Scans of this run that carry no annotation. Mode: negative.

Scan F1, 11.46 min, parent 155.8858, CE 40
idx	m/z	RA %
1	58.028	4
2	84.044	5
3	85.028	1
4	89.120	1
5	139.891	9
6	155.886	100

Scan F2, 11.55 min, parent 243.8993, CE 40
idx	m/z	RA %
1	61.987	100
2	99.924	5
3	100.924	3
4	115.920	2
5	119.923	2
6	151.912	2
7	158.892	2
8	159.893	25
9	197.906	20
10	199.851	1
11	200.851	8
12	243.900	18

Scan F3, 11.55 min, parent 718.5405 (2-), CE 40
idx	m/z	RA %
1	106.636	3
2	140.010	6
3	180.405	3
4	196.037	3
5	246.959	3
6	255.233	100
7	255.260	6
8	269.248	48
9	283.264	31
10	337.888	3
11	658.650	4
12	688.962	3
13	718.543	58

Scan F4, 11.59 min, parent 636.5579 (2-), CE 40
idx	m/z	RA %
1	96.635	8
2	99.971	6
3	107.675	7
4	125.766	7
5	145.355	7
6	149.559	6
7	164.380	6
8	186.376	8
9	186.392	7
10	235.209	10
11	336.329	29
12	386.523	7
13	590.552	100
14	920.644	8
15	1010.045	8
16	1015.618	8
17	1200.405	9

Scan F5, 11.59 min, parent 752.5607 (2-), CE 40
idx	m/z	RA %
1	110.462	3
2	115.919	4
3	132.203	4
4	267.270	3
5	279.233	4
6	305.249	100
7	417.119	3
8	446.303	4
9	464.313	10
10	752.562	45
11	1115.625	3
12	1299.964	4

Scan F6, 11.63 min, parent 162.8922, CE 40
idx	m/z	RA %
1	68.994	1
2	91.018	1
3	92.994	7
4	94.992	1
5	116.920	3
6	118.991	2
7	119.012	1
8	119.049	1
9	121.040	1
10	142.992	4
11	145.890	7
12	162.893	100

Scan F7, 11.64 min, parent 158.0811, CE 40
idx	m/z	RA %
1	58.028	26
2	98.060	5
3	99.924	4
4	100.932	3
5	112.075	2
6	113.925	2
7	114.091	8
8	115.919	100
9	116.070	34
10	116.927	3
11	132.923	1
12	140.070	9
13	141.889	5
14	142.890	2
15	158.081	13

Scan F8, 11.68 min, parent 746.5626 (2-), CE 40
idx	m/z	RA %
1	106.949	4
2	133.279	4
3	140.010	9
4	151.945	3
5	168.042	5
6	281.249	71
7	281.280	4
8	282.252	79
9	283.260	47
10	284.268	26
11	285.271	10
12	358.432	4
13	461.974	5
14	653.530	4
15	700.613	6
16	746.561	100
17	897.255	4
18	1014.039	4
19	1046.535	4
20	1448.926	5

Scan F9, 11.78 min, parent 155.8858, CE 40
idx	m/z	RA %
1	58.028	4
2	84.044	5
3	123.032	1
4	139.891	11
5	155.886	100

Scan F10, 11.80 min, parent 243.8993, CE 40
idx	m/z	RA %
1	61.987	100
2	99.924	5
3	100.925	3
4	115.919	3
5	119.922	2
6	151.912	2
7	158.892	2
8	159.893	30
9	197.906	21
10	200.851	9
11	243.900	20

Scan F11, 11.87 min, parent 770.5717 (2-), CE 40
idx	m/z	RA %
1	115.919	3
2	122.341	2
3	140.011	3
4	279.233	5
5	281.248	54
6	309.280	100
7	770.571	52
8	948.302	4
9	990.116	3

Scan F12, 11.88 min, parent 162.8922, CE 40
idx	m/z	RA %
1	69.976	1
2	91.018	1
3	92.994	5
4	94.993	1
5	116.919	2
6	118.991	1
7	142.992	3
8	144.890	1
9	145.890	6
10	162.893	100

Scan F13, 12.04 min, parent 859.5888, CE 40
idx	m/z	RA %
1	81.932	2
2	115.919	100
3	158.974	25
4	237.755	3
5	299.319	3
6	396.421	3
7	425.934	3
8	428.373	3

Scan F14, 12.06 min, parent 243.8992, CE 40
idx	m/z	RA %
1	61.987	100
2	99.924	5
3	100.925	3
4	115.919	3
5	119.922	2
6	151.913	2
7	158.892	1
8	159.893	22
9	197.906	21
10	199.850	1
11	200.851	7
12	243.900	20

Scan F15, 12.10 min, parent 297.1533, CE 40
idx	m/z	RA %
1	50.982	1
2	60.960	1
3	79.956	1
4	94.932	1
5	115.919	1
6	170.002	1
7	183.011	46
8	184.019	4
9	188.997	1
10	194.854	1
11	197.027	5
12	199.852	1
13	216.009	2
14	228.989	3
15	256.985	3
16	276.988	1
17	297.153	100

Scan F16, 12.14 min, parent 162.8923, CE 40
idx	m/z	RA %
1	68.994	1
2	91.017	1
3	92.994	6
4	94.992	1
5	101.923	1
6	116.919	2
7	118.991	1
8	119.049	1
9	142.992	3
10	145.890	6
11	162.893	100

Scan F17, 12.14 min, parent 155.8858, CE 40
idx	m/z	RA %
1	58.028	4
2	69.068	1
3	84.044	6
4	96.044	1
5	113.023	1
6	139.891	9
7	142.867	1
8	155.886	100

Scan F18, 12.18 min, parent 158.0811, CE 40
idx	m/z	RA %
1	58.028	27
2	98.060	5
3	99.924	4
4	100.932	4
5	112.076	1
6	113.925	1
7	114.091	9
8	115.919	100
9	116.070	32
10	116.927	4
11	140.070	8
12	141.889	6
13	142.890	4
14	158.081	14

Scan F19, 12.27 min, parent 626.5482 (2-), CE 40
idx	m/z	RA %
1	88.809	85
2	90.253	84
3	127.576	99
4	261.476	92
5	608.427	99
6	951.579	100

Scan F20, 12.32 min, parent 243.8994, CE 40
idx	m/z	RA %
1	61.987	100
2	99.924	5
3	100.924	2
4	115.919	2
5	119.922	2
6	151.913	3
7	158.892	1
8	159.893	23
9	197.906	22
10	199.851	1
11	200.851	7
12	243.900	19

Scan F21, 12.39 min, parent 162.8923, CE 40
idx	m/z	RA %
1	91.018	1
2	92.994	6
3	116.919	2
4	118.992	1
5	119.049	1
6	121.039	1
7	142.992	2
8	145.889	7
9	162.893	100

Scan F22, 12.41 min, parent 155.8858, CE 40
idx	m/z	RA %
1	58.028	3
2	78.923	1
3	84.044	5
4	93.946	1
5	139.891	10
6	155.886	100

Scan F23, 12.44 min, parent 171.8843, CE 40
idx	m/z	RA %
1	58.028	24
2	61.987	60
3	84.044	2
4	95.917	2
5	112.075	13
6	125.891	100
7	128.107	15
8	130.086	53
9	154.086	14
10	171.884	8

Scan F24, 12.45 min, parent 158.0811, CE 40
idx	m/z	RA %
1	58.028	25
2	68.049	1
3	98.060	5
4	99.924	3
5	100.932	3
6	112.076	2
7	113.925	2
8	114.091	8
9	115.919	100
10	116.070	30
11	116.927	3
12	132.922	2
13	140.071	8
14	141.889	5
15	142.890	3
16	158.081	12

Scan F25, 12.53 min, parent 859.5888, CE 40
idx	m/z	RA %
1	70.012	4
2	99.924	2
3	100.932	3
4	115.919	100
5	116.927	3
6	158.975	20
7	307.266	2
8	405.198	2
9	409.700	3
10	650.494	2

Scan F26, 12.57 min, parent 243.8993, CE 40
idx	m/z	RA %
1	61.987	100
2	99.924	8
3	100.925	5
4	115.919	10
5	116.927	1
6	119.922	1
7	151.913	2
8	158.892	4
9	158.975	1
10	159.893	62
11	160.892	1
12	161.893	2
13	197.906	21
14	199.851	2
15	200.851	14
16	243.900	18

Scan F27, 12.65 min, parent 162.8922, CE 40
idx	m/z	RA %
1	68.994	1
2	91.018	1
3	92.994	8
4	94.992	1
5	114.999	1
6	116.920	3
7	118.924	1
8	118.991	1
9	119.049	1
10	135.045	1
11	142.991	4
12	145.890	7
13	162.893	100

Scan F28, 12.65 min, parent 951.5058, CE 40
idx	m/z	RA %
1	78.957	100
2	92.000	8
3	128.893	8
4	139.906	17
5	202.994	8
6	492.347	13
7	493.348	11
8	549.267	11
9	551.282	22
10	567.273	32
11	595.274	45
12	697.030	12
13	728.122	10
14	859.488	16

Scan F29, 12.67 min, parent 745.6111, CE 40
idx	m/z	RA %
1	177.152	68
2	213.000	76
3	340.865	80
4	514.662	76
5	699.609	100

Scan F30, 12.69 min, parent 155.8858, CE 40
idx	m/z	RA %
1	58.028	4
2	84.044	6
3	116.837	1
4	139.891	11
5	155.886	100

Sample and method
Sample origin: Mus musculus
Mass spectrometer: Thermo Q Exactive Plus Orbitrap
Method: negative ion mode, reversed phase C18
Treatment: sham surgery (control)
Genotype: Fgf21 floxed control (wild type)
Material: heart
Time: 8 weeks post-surgery
Run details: sample source: Heart
Project: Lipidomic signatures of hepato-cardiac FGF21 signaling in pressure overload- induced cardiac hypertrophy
